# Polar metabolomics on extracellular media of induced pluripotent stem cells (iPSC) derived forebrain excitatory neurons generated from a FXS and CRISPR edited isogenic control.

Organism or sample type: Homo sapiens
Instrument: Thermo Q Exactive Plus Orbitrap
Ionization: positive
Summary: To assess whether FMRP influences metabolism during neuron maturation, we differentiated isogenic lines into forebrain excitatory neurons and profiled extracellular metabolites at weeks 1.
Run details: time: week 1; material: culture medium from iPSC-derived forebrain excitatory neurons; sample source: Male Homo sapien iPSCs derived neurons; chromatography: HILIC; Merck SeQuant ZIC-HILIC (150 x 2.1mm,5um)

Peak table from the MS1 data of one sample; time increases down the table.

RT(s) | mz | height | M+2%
9 | 197.103 | 3.5e4 | -
9 | 156.138 | 3.3e4 | -
9 | 203.093 | 3.3e4 | -
9 | 134.097 | 3.1e4 | -
9 | 156.113 | 3.0e4 | -
9 | 182.129 | 2.8e4 | -
9 | 144.077 | 2.4e4 | -
10 | 84.081 | 2.6e5 | -
10 | 138.066 | 2.1e5 | -
10 | 84.056 | 1.2e5 | -
10 | 147.113 | 1.1e5 | -
10 | 140.093 | 4.2e4 | -
10 | 102.055 | 3.3e4 | -
10 | 105.070 | 2.7e4 | -
10 | 162.091 | 2.3e4 | -
12 | 154.050 | 3.4e4 | -
15 | 172.133 | 1.2e5 | -
15 | 212.085 | 3.8e4 | -
15 | 237.164 | 2.3e4 | -
16 | 134.118 | 3.2e4 | -
16 | 175.087 | 3.2e4 | -
18 | 185.092 | 5.2e4 | -
18 | 111.044 | 3.9e4 | -
18 | 212.106 | 3.6e4 | -
18 | 190.098 | 3.4e4 | -
18 | 217.105 | 3.1e4 | -
18 | 184.080 | 3.1e4 | -
18 | 178.072 | 3.1e4 | -
19 | 168.076 | 1.1e5 | -
19 | 208.170 | 3.2e4 | -
19 | 178.131 | 3.0e4 | -
19 | 174.149 | 3.0e4 | -
19 | 177.066 | 2.7e4 | -
19 | 215.103 | 2.7e4 | -
20 | 240.171 | 2.8e4 | -
20 | 193.002 | 2.5e4 | -
20 | 211.108 | 2.5e4 | -
20 | 165.066 | 2.5e4 | -
22 | 162.066 | 3.6e4 | -
22 | 123.081 | 2.4e4 | -
23 | 141.983 | 3.3e4 | -
23 | 173.165 | 1.9e4 | -
25 | 160.901 | 5.0e4 | -
25 | 208.145 | 2.7e4 | -
26 | 208.023 | 9.8e4 | -
26 | 163.133 | 3.9e4 | -
26 | 234.918 | 3.2e4 | -
26 | 227.139 | 3.0e4 | -
26 | 187.144 | 3.0e4 | -
26 | 156.113 | 2.8e4 | -
28 | 130.164 | 3.7e4 | -
29 | 107.061 | 4.0e5 | -
29 | 221.074 | 3.8e4 | -
29 | 164.071 | 3.5e4 | -
29 | 550.628 | 3.1e4 | -
29 | 141.085 | 3.0e4 | -
29 | 210.124 | 2.7e4 | -
31 | 114.103 | 2.6e4 | -
31 | 178.072 | 2.6e4 | -
32 | 191.085 | 4.2e4 | -
32 | 212.106 | 4.1e4 | -
32 | 101.060 | 3.3e4 | -
32 | 199.108 | 3.0e4 | -
32 | 232.170 | 2.8e4 | -
32 | 337.126 | 2.5e4 | -
34 | 252.025 | 4.1e4 | -
34 | 149.074 | 3.9e4 | -
34 | 179.118 | 3.7e4 | -
34 | 131.061 | 3.5e4 | -
34 | 152.118 | 3.5e4 | -
34 | 175.090 | 2.9e4 | -
35 | 113.071 | 3.3e5 | -
35 | 208.023 | 8.0e4 | -
35 | 168.102 | 3.5e4 | -
35 | 421.173 | 3.1e4 | -
35 | 126.111 | 2.9e4 | -
35 | 144.077 | 2.8e4 | -
35 | 124.059 | 2.7e4 | -
35 | 193.122 | 2.6e4 | -
36 | 118.082 | 8.2e4 | -
36 | 101.116 | 3.0e4 | -
36 | 221.103 | 2.8e4 | -
36 | 207.113 | 2.5e4 | -
38 | 178.036 | 2.7e4 | -
38 | 141.051 | 2.5e4 | -
39 | 162.091 | 2.7e4 | -
41 | 181.134 | 2.2e4 | -
42 | 296.051 | 3.3e4 | -
44 | 130.154 | 5.5e4 | -
44 | 192.047 | 3.7e4 | -
44 | 212.085 | 3.7e4 | -
44 | 123.075 | 3.7e4 | -
44 | 321.115 | 2.9e4 | -
45 | 215.103 | 2.9e4 | -
47 | 234.918 | 4.5e4 | -
47 | 84.064 | 3.4e4 | -
47 | 147.092 | 2.9e4 | -
47 | 190.155 | 2.8e4 | -
48 | 130.164 | 6.2e4 | -
48 | 272.186 | 3.3e4 | -
